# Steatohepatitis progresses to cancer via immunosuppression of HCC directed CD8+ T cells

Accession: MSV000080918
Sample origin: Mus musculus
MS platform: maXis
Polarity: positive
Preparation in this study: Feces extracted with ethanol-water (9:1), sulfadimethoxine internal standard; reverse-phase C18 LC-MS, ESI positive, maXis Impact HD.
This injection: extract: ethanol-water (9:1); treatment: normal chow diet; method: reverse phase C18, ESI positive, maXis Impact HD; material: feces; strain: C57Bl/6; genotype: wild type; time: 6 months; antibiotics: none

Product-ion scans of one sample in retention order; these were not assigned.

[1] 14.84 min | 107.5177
mz <- c(75.010, 78.000, 86.008, 87.003, 88.011, 90.905, 90.946, 93.022, 95.010, 96.010, 96.100, 97.954, 99.013, 104.016, 104.078, 105.026, 105.039)
intensity <- c(86, 89, 999, 322, 121, 93, 166, 440, 188, 169, 45, 57, 77, 70, 118, 83, 121)

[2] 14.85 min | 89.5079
mz <- c(78.000, 82.999, 86.007, 87.005, 88.005)
intensity <- c(99, 28, 84, 999, 19)

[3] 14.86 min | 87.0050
mz <- c(75.009, 77.002, 77.037, 82.000, 82.973, 84.015, 87.006)
intensity <- c(70, 134, 181, 181, 128, 356, 999)

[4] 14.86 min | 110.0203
mz <- c(77.001, 78.000, 79.000, 82.998, 86.007, 87.005, 88.005, 90.007, 90.947, 95.011, 96.010, 97.008, 98.014, 99.014, 99.948, 100.014, 105.016, 106.015, 107.024, 108.018, 110.019)
intensity <- c(16, 111, 18, 13, 84, 999, 34, 16, 30, 36, 556, 26, 56, 306, 36, 14, 67, 16, 10, 21, 17)

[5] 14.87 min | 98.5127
mz <- c(77.000, 78.000, 82.998, 86.007, 87.005, 87.122, 88.954, 90.948, 95.012, 96.010, 97.011)
intensity <- c(11, 188, 39, 37, 999, 13, 16, 63, 17, 713, 54)

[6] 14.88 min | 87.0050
mz <- c(82.981, 84.017, 87.005)
intensity <- c(315, 999, 858)

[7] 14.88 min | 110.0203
mz <- c(77.002, 78.000, 82.997, 86.008, 87.005, 88.007, 90.010, 90.949, 95.011, 96.010, 97.011, 98.017, 99.013, 99.948, 105.014, 107.020, 108.020, 110.018)
intensity <- c(14, 140, 23, 50, 999, 17, 16, 13, 25, 594, 27, 60, 326, 40, 24, 11, 45, 30)

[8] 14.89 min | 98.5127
mz <- c(77.005, 78.000, 79.002, 79.019, 82.962, 86.007, 87.005, 88.004, 90.010, 90.948, 95.012, 96.009, 97.009)
intensity <- c(13, 124, 14, 13, 13, 100, 999, 28, 26, 41, 74, 633, 61)

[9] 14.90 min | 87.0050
mz <- c(75.010, 77.003, 78.000, 84.017, 87.007)
intensity <- c(354, 999, 379, 367, 734)

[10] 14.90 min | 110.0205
mz <- c(77.003, 78.001, 82.997, 86.007, 87.005, 88.005, 90.010, 90.949, 95.013, 96.010, 97.011, 98.014, 99.014, 99.949, 105.014, 108.019, 110.020)
intensity <- c(23, 128, 21, 53, 999, 33, 14, 21, 34, 553, 32, 37, 369, 35, 33, 34, 42)

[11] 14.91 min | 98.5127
mz <- c(74.957, 81.960, 86.007, 87.005, 88.006, 90.009, 90.948, 92.948, 95.013, 96.010, 97.010)
intensity <- c(11, 14, 72, 999, 27, 24, 88, 12, 48, 820, 96)

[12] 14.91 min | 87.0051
mz <- c(74.936, 77.002, 81.999, 84.015, 85.003, 87.001)
intensity <- c(139, 343, 337, 999, 93, 81)

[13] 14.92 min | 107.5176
mz <- c(74.950, 75.011, 76.991, 77.006, 84.015, 86.008, 87.006, 90.903, 93.021, 94.938, 95.014, 95.886, 96.014, 97.950, 102.024, 103.851)
intensity <- c(68, 134, 102, 367, 307, 999, 370, 145, 743, 114, 341, 77, 74, 117, 65, 105)

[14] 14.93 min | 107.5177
mz <- c(77.003, 82.981, 84.017, 85.010, 85.909, 86.008, 87.004, 88.950, 90.099, 90.924, 90.948, 93.020, 95.013, 96.127, 96.923, 97.955, 97.992, 98.015, 99.950, 105.034)
intensity <- c(111, 125, 769, 118, 132, 999, 265, 104, 66, 63, 97, 759, 717, 101, 45, 178, 59, 73, 94, 132)

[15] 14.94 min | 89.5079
mz <- c(77.999, 82.998, 86.007, 87.005)
intensity <- c(57, 16, 105, 999)

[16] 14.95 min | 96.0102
mz <- c(78.000, 85.009, 86.008, 87.005, 90.908, 90.950, 96.010)
intensity <- c(106, 13, 93, 999, 10, 42, 493)

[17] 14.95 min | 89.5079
mz <- c(74.939, 77.001, 78.000, 82.999, 86.008, 87.005, 88.006)
intensity <- c(11, 18, 113, 12, 98, 999, 51)

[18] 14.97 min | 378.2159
mz <- c(134.987, 161.006, 165.971, 174.902, 174.996, 175.939, 188.916, 198.910, 229.026, 235.876, 256.078, 268.736, 297.960, 317.325, 319.868, 327.339, 327.825, 335.167, 336.010, 336.168, 337.181, 338.182, 353.176, 355.125, 355.191, 356.197, 357.024, 359.188)
intensity <- c(84, 92, 130, 143, 151, 92, 86, 89, 124, 81, 103, 81, 86, 89, 103, 89, 100, 397, 92, 143, 203, 105, 151, 108, 999, 248, 92, 95)

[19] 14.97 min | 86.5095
mz <- c(74.937, 75.004, 78.000, 82.998, 83.984, 84.961)
intensity <- c(116, 125, 767, 508, 125, 999)

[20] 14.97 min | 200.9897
mz <- c(74.955, 90.947, 98.976, 100.944, 114.971, 115.978, 116.953, 116.973, 118.942, 128.950, 131.973, 132.968, 133.992, 135.943, 136.953, 146.965, 149.985, 154.966, 157.975, 158.964, 159.947, 159.968, 160.964, 175.985, 176.972, 177.957, 177.978, 195.964)
intensity <- c(127, 279, 201, 160, 182, 262, 180, 426, 999, 364, 203, 182, 174, 127, 717, 154, 178, 133, 336, 143, 315, 416, 172, 637, 285, 815, 389, 620)

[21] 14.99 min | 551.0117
mz <- c(88.953, 115.959, 133.971, 334.078, 369.092, 381.802, 395.878, 437.520, 438.999, 454.930, 475.737, 489.785, 499.897, 506.514, 526.147, 526.504, 526.583, 526.932, 526.996, 527.491, 527.992, 532.137, 537.498, 538.500, 539.003, 539.500, 539.995, 541.989)
intensity <- c(83, 420, 275, 72, 81, 85, 74, 78, 76, 120, 78, 81, 95, 81, 74, 111, 74, 99, 999, 415, 90, 102, 95, 969, 406, 284, 76, 74)

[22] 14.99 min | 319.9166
mz <- c(180.880, 187.883, 190.873, 196.880, 198.855, 200.865, 206.884, 216.852, 219.869, 226.894, 237.887, 240.909, 253.903, 255.890, 267.896, 276.922, 277.879, 278.890, 290.910, 294.884, 294.934, 295.889, 296.897, 297.893, 302.815, 310.831, 317.341, 318.194)
intensity <- c(179, 188, 161, 97, 94, 167, 182, 97, 161, 131, 137, 240, 100, 128, 149, 173, 273, 213, 188, 128, 118, 999, 179, 158, 97, 100, 97, 106)
